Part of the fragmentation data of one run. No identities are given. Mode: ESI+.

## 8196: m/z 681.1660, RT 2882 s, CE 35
286.0558 : 9
301.1070 : 100
463.0358 : 23
519.1913 : 4
522.3350 : 11
523.2168 : 31
524.2157 : 5
630.1669 : 5
644.2226 : 17
648.2022 : 16
649.3151 : 3
662.2183 : 11

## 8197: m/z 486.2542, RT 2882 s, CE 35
163.0293 : 11
268.9016 : 13
292.9311 : 24
302.7610 : 12
316.9312 : 11
321.0790 : 93
338.3152 : 50
339.0058 : 100
364.2685 : 9
368.2301 : 9
398.3603 : 12
400.2583 : 8
456.6693 : 10
468.4935 : 64

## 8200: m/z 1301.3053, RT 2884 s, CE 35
507.1970 : 87
699.6334 : 66
866.4285 : 35
1031.6921 : 52
1266.5244 : 100

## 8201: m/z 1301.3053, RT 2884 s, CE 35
519.1219 : 68
588.2708 : 31
620.1047 : 44
651.1897 : 100
652.1776 : 52
782.9486 : 56
968.2706 : 19
971.4343 : 39
992.4191 : 54
1011.6340 : 13
1129.6431 : 33
1132.5234 : 16
1222.5830 : 21
1271.4298 : 25

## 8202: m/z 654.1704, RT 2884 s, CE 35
271.0116 : 42
272.0847 : 62
273.1469 : 41
274.1315 : 26
314.0619 : 5
404.3283 : 4
405.3144 : 5
406.1431 : 5
519.0779 : 6
520.1075 : 29
521.2589 : 53
522.1548 : 100
568.0106 : 5

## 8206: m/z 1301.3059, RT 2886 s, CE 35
623.4269 : 20
984.3704 : 13
1002.3717 : 19
1121.5708 : 100

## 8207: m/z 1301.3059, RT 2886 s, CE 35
473.3245 : 24
651.1581 : 57
652.3828 : 36
800.3624 : 38
826.3134 : 27
867.8959 : 22
1126.9249 : 100
1170.3306 : 28
1266.6536 : 24
1284.7776 : 20

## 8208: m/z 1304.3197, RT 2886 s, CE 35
583.3632 : 100
1059.7551 : 85
1285.2415 : 98

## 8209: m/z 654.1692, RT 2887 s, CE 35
271.0392 : 59
272.0455 : 100
273.0979 : 50
274.0931 : 30
404.1937 : 4
405.2900 : 5
436.1398 : 5
477.4149 : 3
519.2936 : 9
520.1799 : 29
521.2706 : 40
522.2151 : 94
567.1904 : 4
568.1284 : 10

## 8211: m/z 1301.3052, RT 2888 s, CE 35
519.0323 : 85
817.0769 : 75
964.4011 : 69
978.0815 : 100
1285.2480 : 48

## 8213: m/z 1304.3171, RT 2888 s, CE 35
551.6981 : 13
694.6957 : 29
972.2881 : 39
991.0386 : 15
1259.8124 : 11
1275.7648 : 100
1285.7661 : 17

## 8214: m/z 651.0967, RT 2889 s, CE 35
271.0877 : 100
433.0414 : 5
475.0643 : 3
519.1035 : 66
565.1223 : 6

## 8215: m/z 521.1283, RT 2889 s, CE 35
152.9835 : 3
271.0717 : 31
272.3344 : 35
273.1729 : 100
297.1783 : 6
315.2332 : 8
339.2148 : 5
381.1744 : 5
382.9911 : 3
434.1792 : 4
435.2344 : 13
484.9873 : 13
503.0596 : 21

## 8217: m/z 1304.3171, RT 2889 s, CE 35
1167.7671 : 100

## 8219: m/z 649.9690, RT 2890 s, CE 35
435.4107 : 46
441.0345 : 19
459.3376 : 34
559.1652 : 23
561.6862 : 29
616.9408 : 100
622.2802 : 83
631.2170 : 51

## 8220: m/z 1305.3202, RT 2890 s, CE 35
1034.7075 : 100
1129.6086 : 40

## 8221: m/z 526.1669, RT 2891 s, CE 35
389.3525 : 100
397.0237 : 20
439.6685 : 30
465.3044 : 11
472.4293 : 18
482.4293 : 19
494.2933 : 29
507.9767 : 45
509.4396 : 39
511.2746 : 19

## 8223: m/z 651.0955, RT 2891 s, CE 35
271.0730 : 100
433.0578 : 5
475.1646 : 4
519.1868 : 61
565.1089 : 6

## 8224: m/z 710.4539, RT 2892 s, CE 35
264.9611 : 4
308.9167 : 3
353.2922 : 4
397.2107 : 5
441.0446 : 4
693.1964 : 100

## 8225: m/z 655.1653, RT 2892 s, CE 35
271.1140 : 55
272.1204 : 83
273.1269 : 100
274.2283 : 59
275.1677 : 22
330.1873 : 11
404.1411 : 4
435.3738 : 5
436.0760 : 4
521.2228 : 52
522.3203 : 41
523.2275 : 96
535.1678 : 4
569.3477 : 5

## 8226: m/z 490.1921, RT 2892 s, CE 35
283.1075 : 49
325.1051 : 43
337.1193 : 38
412.2830 : 40
430.4835 : 100
446.1159 : 74

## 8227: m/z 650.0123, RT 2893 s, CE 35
606.3579 : 100

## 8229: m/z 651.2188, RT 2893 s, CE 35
271.0914 : 100
433.1320 : 6
475.0848 : 5
519.1258 : 61
565.1813 : 5

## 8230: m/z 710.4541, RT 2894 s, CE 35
220.8719 : 4
265.2820 : 6
341.3367 : 4
441.1433 : 8
485.0723 : 5
678.7108 : 4
693.2847 : 100

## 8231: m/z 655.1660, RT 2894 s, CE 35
271.0343 : 51
272.1059 : 77
273.0388 : 55
274.0385 : 36
275.2090 : 19
435.1284 : 6
479.2228 : 6
518.9874 : 4
520.3993 : 14
521.1116 : 18
522.1542 : 42
523.1813 : 100
567.1406 : 4
569.0283 : 19

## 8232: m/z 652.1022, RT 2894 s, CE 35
271.0473 : 100
272.0829 : 18
433.0703 : 5
475.0810 : 3
519.1157 : 59
520.2016 : 17
565.0749 : 6

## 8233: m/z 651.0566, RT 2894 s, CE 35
271.0541 : 100
433.1424 : 5
475.1325 : 3
519.0920 : 63
565.1631 : 4

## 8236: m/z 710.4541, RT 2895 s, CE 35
234.8773 : 9
263.0119 : 19
265.1119 : 7
353.2286 : 12
397.2866 : 8
517.5156 : 19
540.2522 : 7
547.5336 : 10
649.5046 : 6
693.3095 : 100

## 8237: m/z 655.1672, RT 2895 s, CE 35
271.0106 : 67
272.0875 : 81
273.0936 : 91
274.1390 : 48
275.1196 : 10
477.0013 : 5
478.6890 : 4
519.2991 : 5
520.1790 : 7
521.1426 : 39
522.1664 : 32
523.1433 : 100
567.6959 : 4
569.0210 : 14

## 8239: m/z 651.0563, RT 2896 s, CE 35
271.0598 : 100
433.1306 : 5
475.1362 : 3
519.0675 : 53
565.0447 : 7

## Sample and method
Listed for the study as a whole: Petroselinum crispum, blank sample
Instrument: LTQ-FT (Thermo Fisher Scientific)
Sample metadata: tissue: shoot; organism: Petroselinum crispum; treatment: greenhouse grown; cultivar: Paramount
Title: LC-MS analysis of parsley
Repository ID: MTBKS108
